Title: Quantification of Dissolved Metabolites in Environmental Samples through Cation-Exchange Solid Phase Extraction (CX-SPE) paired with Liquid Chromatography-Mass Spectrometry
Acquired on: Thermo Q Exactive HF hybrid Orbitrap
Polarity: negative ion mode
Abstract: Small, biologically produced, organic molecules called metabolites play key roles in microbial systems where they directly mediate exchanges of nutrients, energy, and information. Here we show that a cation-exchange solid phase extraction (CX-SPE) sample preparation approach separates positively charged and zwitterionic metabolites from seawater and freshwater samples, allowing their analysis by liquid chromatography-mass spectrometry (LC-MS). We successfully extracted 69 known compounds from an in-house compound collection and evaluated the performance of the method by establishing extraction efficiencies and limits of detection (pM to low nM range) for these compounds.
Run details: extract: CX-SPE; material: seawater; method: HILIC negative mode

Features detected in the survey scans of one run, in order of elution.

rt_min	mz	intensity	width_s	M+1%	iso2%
4.47	205.050	3.8e4	31	-	-
4.49	166.957	6.1e4	28	-	-
4.49	61.027	4.7e4	5	-	-
4.49	136.862	4.2e4	17	-	-
4.50	166.014	4.2e4	23	-	-
4.52	134.972	4.3e4	22	-	-
4.53	227.149	5.8e4	33	-	-
4.53	366.036	3.7e4	26	-	-
4.55	167.053	1.2e5	26	-	-
4.55	225.077	4.5e4	53	-	-
4.56	342.135	4.4e4	8	-	-
4.56	88.039	4.2e4	7	-	-
4.58	194.940	5.5e4	75	-	-
4.58	312.173	4.3e4	6	-	-
4.60	135.035	3.5e4	16	-	-
4.61	99.044	5.3e4	55	-	-
4.63	61.017	1.1e5	6	-	-
4.64	90.009	2.7e5	4	-	-
4.64	237.090	6.3e4	13	-	-
4.64	200.057	5.7e4	23	-	-
4.64	170.082	4.7e4	96	-	-
4.64	150.030	4.6e4	8	-	-
4.64	121.059	4.3e4	17	-	-
4.64	254.104	3.9e4	9	-	-
4.64	162.030	3.7e4	29	-	-
4.64	181.062	3.6e4	4	-	-
4.66	210.059	2.1e5	23	-	-
4.66	122.035	2.0e5	7	-	-
4.66	108.019	1.1e5	8	-	-
4.66	98.035	5.2e4	26	-	-
4.66	138.030	5.0e4	8	-	-
4.66	108.044	4.4e4	5	-	-
4.67	157.011	4.9e4	21	-	-
4.67	146.054	4.4e4	9	-	-
4.69	61.115	1.6e5	11	-	-
4.69	269.103	3.6e4	32	-	-
4.69	228.070	3.6e4	9	-	-
4.72	265.896	2.3e5	14	-	-
4.72	229.993	1.0e5	24	-	-
4.72	129.030	4.4e4	17	-	-
